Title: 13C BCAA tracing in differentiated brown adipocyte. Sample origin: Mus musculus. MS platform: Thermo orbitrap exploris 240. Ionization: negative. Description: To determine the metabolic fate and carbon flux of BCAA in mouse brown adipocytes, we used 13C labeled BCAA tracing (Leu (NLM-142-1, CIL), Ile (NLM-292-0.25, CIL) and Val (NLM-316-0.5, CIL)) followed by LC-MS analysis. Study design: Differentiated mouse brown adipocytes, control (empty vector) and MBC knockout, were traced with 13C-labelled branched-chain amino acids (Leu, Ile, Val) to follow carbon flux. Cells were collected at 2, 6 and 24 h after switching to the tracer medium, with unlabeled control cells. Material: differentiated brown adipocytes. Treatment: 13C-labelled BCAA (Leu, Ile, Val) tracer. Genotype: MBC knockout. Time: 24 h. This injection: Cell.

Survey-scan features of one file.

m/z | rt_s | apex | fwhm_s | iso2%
190.0632 | 420 | 9.0e4 | 3 | -
274.9916 | 420 | 8.7e4 | 3 | -
317.0022 | 420 | 8.0e4 | 4 | -
193.0354 | 421 | 9.7e5 | 4 | -
172.9579 | 421 | 7.0e5 | 5 | -
278.0006 | 421 | 1.9e5 | 8 | -
196.9943 | 421 | 1.2e5 | 14 | -
154.9474 | 421 | 9.8e4 | 14 | -
336.0509 | 421 | 8.6e4 | 4 | -
235.9536 | 422 | 3.1e5 | 3 | -
232.9791 | 422 | 1.0e5 | 9 | -
318.0767 | 424 | 8.5e5 | 3 | -
112.9856 | 424 | 7.1e5 | 8 | -
103.0401 | 424 | 2.0e5 | 4 | -
169.0119 | 424 | 2.0e5 | 3 | -
85.0294 | 424 | 2.0e5 | 5 | -
506.1363 | 424 | 8.8e4 | 3 | -
443.1405 | 424 | 8.0e4 | 5 | -
251.0149 | 424 | 3.6e5 | 4 | -
246.9812 | 424 | 3.4e5 | 7 | -
340.0580 | 424 | 2.9e5 | 3 | -
345.0151 | 424 | 2.1e5 | 6 | -
135.9806 | 424 | 1.6e5 | 5 | -
229.0329 | 424 | 1.5e5 | 3 | -
165.0404 | 424 | 1.2e5 | 6 | -
260.9803 | 424 | 1.1e5 | 6 | -
406.1288 | 424 | 1.1e5 | 4 | -
368.9764 | 424 | 8.9e4 | 6 | -
149.9945 | 424 | 6.8e4 | 7 | -
195.0510 | 425 | 1.0e6 | 5 | -
366.1085 | 425 | 9.9e5 | 4 | -
222.0620 | 425 | 9.6e5 | 4 | -
223.0200 | 425 | 8.9e5 | 4 | -
284.0989 | 425 | 8.6e5 | 3 | -
298.1144 | 425 | 8.5e5 | 3 | -
547.1688 | 425 | 8.4e5 | 3 | -
283.0297 | 425 | 6.5e5 | 5 | -
87.0087 | 425 | 6.3e5 | 4 | -
200.0330 | 425 | 6.0e5 | 4 | -
217.0030 | 425 | 5.9e5 | 15 | -
305.0232 | 425 | 4.2e5 | 5 | -
261.0593 | 425 | 3.6e5 | 3 | -
341.1085 | 425 | 3.5e5 | 3 | -
177.0404 | 425 | 3.3e5 | 3 | -
278.0259 | 425 | 3.1e5 | 3 | -
362.0853 | 425 | 2.9e5 | 3 | -
299.0065 | 425 | 2.8e5 | 4 | -
334.1258 | 425 | 2.8e5 | 3 | -
321.0806 | 425 | 2.7e5 | 3 | -
115.0037 | 425 | 2.6e5 | 4 | -
263.0125 | 425 | 2.6e5 | 6 | -
131.0462 | 425 | 2.6e5 | 4 | -
156.9908 | 425 | 2.4e5 | 7 | -
328.9845 | 425 | 2.2e5 | 7 | -
401.1296 | 425 | 2.2e5 | 3 | -
463.0930 | 425 | 2.0e5 | 3 | -
546.1724 | 425 | 1.9e5 | 3 | -
173.0932 | 425 | 1.9e5 | 4 | -
99.0087 | 425 | 1.9e5 | 4 | -
325.0769 | 425 | 1.8e5 | 4 | -
387.0256 | 425 | 1.8e5 | 5 | -
221.0668 | 425 | 1.6e5 | 4 | -
279.0894 | 425 | 1.6e5 | 3 | -
410.9870 | 425 | 1.5e5 | 5 | -
282.0335 | 425 | 1.5e5 | 5 | -
377.0853 | 425 | 1.5e5 | 3 | -
365.0893 | 425 | 1.4e5 | 3 | -
381.0087 | 425 | 1.4e5 | 3 | -
311.1099 | 425 | 1.4e5 | 3 | -
163.0248 | 425 | 1.3e5 | 4 | -
365.0317 | 425 | 1.2e5 | 4 | -
204.9706 | 425 | 1.2e5 | 7 | -
240.0366 | 425 | 1.0e5 | 8 | -
335.1462 | 425 | 9.9e4 | 3 | -
184.0285 | 425 | 9.8e4 | 4 | -
166.9837 | 425 | 9.1e4 | 17 | -
262.9553 | 425 | 8.7e4 | 7 | -
236.0775 | 425 | 8.6e4 | 3 | -
201.0710 | 425 | 7.9e4 | 3 | -
175.0248 | 425 | 7.8e4 | 3 | -
303.9975 | 425 | 7.8e4 | 5 | -
463.0121 | 425 | 6.8e4 | 4 | -
155.0018 | 426 | 1.0e6 | 12 | -
216.0528 | 426 | 7.3e5 | 3 | -
203.0863 | 426 | 3.0e5 | 6 | -
203.0743 | 426 | 2.9e5 | 4 | -
114.0197 | 426 | 2.8e5 | 6 | -
159.0299 | 426 | 2.3e5 | 4 | -
158.0095 | 426 | 2.0e5 | 4 | -
269.0879 | 426 | 1.8e5 | 3 | -
130.0510 | 426 | 1.5e5 | 4 | -
404.1042 | 426 | 1.4e5 | 10 | -
113.0245 | 426 | 1.3e5 | 3 | -
416.0217 | 426 | 1.2e5 | 87 | -
331.0449 | 426 | 1.0e5 | 7 | -
333.1306 | 426 | 9.6e4 | 3 | -
78.9585 | 426 | 9.0e4 | 5 | -
337.0544 | 426 | 6.8e4 | 5 | -
119.0350 | 427 | 5.6e5 | 11 | -
231.0623 | 427 | 4.6e5 | 3 | -
